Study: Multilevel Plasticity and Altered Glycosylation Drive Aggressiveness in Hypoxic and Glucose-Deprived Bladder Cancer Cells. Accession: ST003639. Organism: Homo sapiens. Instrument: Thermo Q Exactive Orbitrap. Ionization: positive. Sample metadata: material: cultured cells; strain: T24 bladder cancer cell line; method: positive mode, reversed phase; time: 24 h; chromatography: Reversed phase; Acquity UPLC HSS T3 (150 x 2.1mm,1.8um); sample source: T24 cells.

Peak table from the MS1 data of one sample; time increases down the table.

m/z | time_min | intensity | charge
294.1162 | 5.49 | 9.4e4 | -
83.0862 | 5.49 | 5.8e4 | -
254.2113 | 5.51 | 2.0e5 | -
135.9793 | 5.51 | 1.7e5 | -
154.9391 | 5.51 | 1.2e5 | -
109.0110 | 5.51 | 6.7e4 | -
136.0048 | 5.53 | 8.9e4 | -
109.0764 | 5.53 | 5.6e4 | -
207.1744 | 5.55 | 2.1e5 | -
439.3528 | 5.55 | 1.4e5 | -
225.1095 | 5.55 | 7.2e4 | -
215.9933 | 5.55 | 6.6e4 | -
110.0164 | 5.55 | 6.2e4 | -
164.1070 | 5.55 | 5.7e4 | -
182.9194 | 5.55 | 5.4e4 | -
137.0001 | 5.58 | 7.3e4 | -
86.0607 | 5.58 | 6.5e4 | -
128.9713 | 5.58 | 6.2e4 | -
205.9717 | 5.60 | 8.4e4 | -
158.9488 | 5.60 | 7.5e4 | -
91.0251 | 5.60 | 7.1e4 | -
98.5164 | 5.60 | 6.9e4 | -
162.0705 | 5.60 | 6.2e4 | -
413.2660 | 5.60 | 5.5e4 | -
221.0168 | 5.60 | 5.4e4 | -
136.0636 | 5.62 | 1.6e5 | -
143.0490 | 5.62 | 8.8e4 | -
276.8965 | 5.62 | 7.7e4 | -
289.9268 | 5.62 | 7.0e4 | -
182.9993 | 5.62 | 6.6e4 | -
129.1274 | 5.62 | 6.5e4 | -
183.0513 | 5.62 | 6.0e4 | -
266.2324 | 5.64 | 2.6e5 | -
115.1120 | 5.64 | 2.2e5 | -
155.0428 | 5.64 | 1.0e5 | -
117.0913 | 5.64 | 9.8e4 | -
255.2141 | 5.64 | 9.3e4 | -
287.1617 | 5.64 | 9.3e4 | -
110.0270 | 5.64 | 9.0e4 | -
255.1582 | 5.64 | 9.0e4 | -
90.0090 | 5.66 | 2.8e5 | -
213.9829 | 5.66 | 7.6e4 | -
321.8986 | 5.66 | 6.1e4 | -
297.9254 | 5.66 | 5.8e4 | -
146.0385 | 5.66 | 5.8e4 | -
168.1244 | 5.66 | 5.6e4 | -
154.9848 | 5.68 | 9.8e4 | -
113.9607 | 5.68 | 9.3e4 | -
299.9130 | 5.68 | 9.2e4 | -
249.1847 | 5.68 | 6.7e4 | -
149.9528 | 5.68 | 6.7e4 | -
102.0380 | 5.68 | 5.9e4 | -
205.0172 | 5.70 | 1.1e5 | -
318.8863 | 5.70 | 7.9e4 | -
417.8463 | 5.72 | 1.2e5 | -
154.9837 | 5.72 | 1.1e5 | -
156.1383 | 5.72 | 5.8e4 | -
241.0681 | 5.75 | 6.5e4 | -
185.1146 | 5.75 | 6.1e4 | -
103.9560 | 5.75 | 5.3e4 | -
182.9190 | 5.75 | 5.1e4 | -
136.0161 | 5.77 | 1.5e5 | -
390.3574 | 5.77 | 1.3e5 | -
154.9797 | 5.77 | 1.2e5 | -
299.1827 | 5.77 | 1.0e5 | -
110.0143 | 5.77 | 9.4e4 | -
318.3000 | 5.77 | 8.6e4 | -
229.8929 | 5.77 | 7.0e4 | -
445.1200 | 5.77 | 6.6e4 | -
153.9982 | 5.77 | 6.4e4 | -
214.0399 | 5.77 | 6.4e4 | -
102.0287 | 5.77 | 6.1e4 | -
281.1649 | 5.77 | 5.8e4 | -
182.9709 | 5.77 | 5.7e4 | -
71.9410 | 5.77 | 5.4e4 | -
171.1380 | 5.79 | 2.4e5 | -
112.9562 | 5.79 | 8.3e4 | -
109.0111 | 5.79 | 6.1e4 | -
71.9526 | 5.79 | 5.7e4 | -
129.0527 | 5.79 | 5.4e4 | -
280.0976 | 5.81 | 1.2e5 | -
232.9675 | 5.81 | 1.1e5 | -
138.0279 | 5.81 | 1.0e5 | -
272.9197 | 5.81 | 8.8e4 | -
110.0512 | 5.81 | 8.0e4 | -
74.0330 | 5.81 | 7.3e4 | -
140.4882 | 5.81 | 7.1e4 | -
149.0598 | 5.81 | 5.6e4 | -
183.9820 | 5.81 | 5.4e4 | -
317.1148 | 5.83 | 2.5e5 | -
265.1222 | 5.83 | 2.0e5 | -
115.9644 | 5.83 | 1.9e5 | -
240.0680 | 5.83 | 7.6e4 | -
249.1446 | 5.83 | 6.6e4 | -
413.2662 | 5.83 | 6.3e4 | -
224.0957 | 5.83 | 6.1e4 | -
188.1433 | 5.83 | 5.5e4 | -
110.1049 | 5.83 | 4.7e4 | -
179.9856 | 5.85 | 9.2e4 | -
164.1070 | 5.85 | 5.7e4 | -
162.0995 | 5.85 | 5.2e4 | -
154.9388 | 5.89 | 1.1e5 | -
186.1854 | 5.89 | 6.4e4 | -
170.1539 | 5.89 | 5.1e4 | -
219.1128 | 5.89 | 4.4e4 | -
169.9977 | 5.92 | 6.8e4 | -
173.9294 | 5.92 | 5.7e4 | -
266.1514 | 5.94 | 1.2e5 | -
211.1691 | 5.94 | 7.7e4 | -
416.8494 | 5.94 | 6.0e4 | -
250.1776 | 5.96 | 2.1e5 | -
113.9967 | 5.96 | 1.0e5 | -
255.1665 | 5.96 | 7.1e4 | -
126.0242 | 5.96 | 7.0e4 | -
102.0618 | 5.96 | 6.1e4 | -
136.0641 | 5.98 | 1.5e5 | -
157.0834 | 5.98 | 9.1e4 | -
127.9821 | 5.98 | 7.1e4 | -
127.9540 | 5.98 | 6.6e4 | -
109.0764 | 5.98 | 6.0e4 | -
136.0047 | 6.00 | 9.2e4 | -
282.2791 | 6.00 | 8.3e4 | -
110.0604 | 6.00 | 7.3e4 | -
90.0090 | 6.02 | 2.7e5 | -
163.4909 | 6.02 | 8.9e4 | -
91.0250 | 6.02 | 6.4e4 | -
261.8875 | 6.02 | 5.2e4 | -
164.0631 | 6.04 | 2.0e5 | -
179.5396 | 6.04 | 1.7e5 | -
158.0363 | 6.04 | 1.7e5 | -
166.0226 | 6.04 | 1.0e5 | -
291.0712 | 6.04 | 8.2e4 | -
253.1798 | 6.04 | 7.2e4 | -
108.0448 | 6.04 | 6.1e4 | -
163.5147 | 6.06 | 2.5e5 | -
348.0753 | 6.06 | 1.7e5 | -
147.5398 | 6.06 | 1.4e5 | -
181.0571 | 6.06 | 1.1e5 | -
452.9789 | 6.06 | 1.1e5 | -
322.0242 | 6.06 | 8.9e4 | -
246.0073 | 6.06 | 8.4e4 | -
163.0162 | 6.06 | 7.2e4 | -
205.1587 | 6.06 | 5.6e4 | -
135.9802 | 6.09 | 1.4e5 | -
113.9323 | 6.09 | 9.2e4 | -
181.1587 | 6.09 | 5.8e4 | -
316.3208 | 6.11 | 1.1e5 | -
123.0554 | 6.11 | 6.5e4 | -
281.1649 | 6.11 | 5.5e4 | -
188.1434 | 6.11 | 5.1e4 | -
115.9643 | 6.13 | 2.1e5 | -
163.9906 | 6.13 | 1.7e5 | -
127.9822 | 6.13 | 7.5e4 | -
225.1095 | 6.13 | 7.3e4 | -
170.1176 | 6.13 | 5.8e4 | -
82.0658 | 6.15 | 1.8e5 | -
209.1536 | 6.15 | 1.8e5 | -
415.2112 | 6.15 | 1.5e5 | -
136.0649 | 6.15 | 1.5e5 | -
441.3686 | 6.15 | 1.4e5 | -
243.0837 | 6.15 | 1.1e5 | -
74.5313 | 6.15 | 7.2e4 | -
127.0214 | 6.15 | 4.9e4 | -
90.0090 | 6.17 | 2.2e5 | -
136.0161 | 6.17 | 1.7e5 | -
182.9918 | 6.17 | 1.6e5 | -
190.9793 | 6.17 | 1.0e5 | -
113.9599 | 6.17 | 9.7e4 | -
453.1671 | 6.17 | 8.9e4 | -
192.9764 | 6.17 | 6.4e4 | -
125.9816 | 6.17 | 6.1e4 | -
167.9821 | 6.17 | 6.1e4 | -
149.9528 | 6.17 | 6.1e4 | -
177.0912 | 6.17 | 5.6e4 | -
168.0254 | 6.19 | 1.2e5 | -
239.1641 | 6.19 | 8.9e4 | -
138.0628 | 6.19 | 7.4e4 | -
153.9984 | 6.19 | 5.7e4 | -
413.2660 | 6.19 | 5.4e4 | -
200.9957 | 6.21 | 2.4e5 | -
404.3368 | 6.21 | 1.3e5 | -
401.8741 | 6.21 | 8.4e4 | -
302.3053 | 6.21 | 8.3e4 | -
130.4919 | 6.21 | 5.5e4 | -
169.9977 | 6.24 | 5.2e4 | -
304.2997 | 6.26 | 1.2e5 | -
148.9772 | 6.26 | 1.2e5 | -
105.0339 | 6.26 | 7.1e4 | -
333.1097 | 6.28 | 2.8e5 | -
295.1538 | 6.28 | 1.8e5 | -
348.9898 | 6.28 | 1.7e5 | -
350.9869 | 6.28 | 1.7e5 | -
366.9610 | 6.28 | 1.2e5 | -
98.9846 | 6.28 | 1.2e5 | -
301.1618 | 6.28 | 1.1e5 | -
174.9921 | 6.28 | 8.3e4 | -
251.0000 | 6.30 | 2.8e5 | -
252.9971 | 6.30 | 2.1e5 | -
364.9639 | 6.30 | 1.2e5 | -
136.0388 | 6.30 | 9.1e4 | -
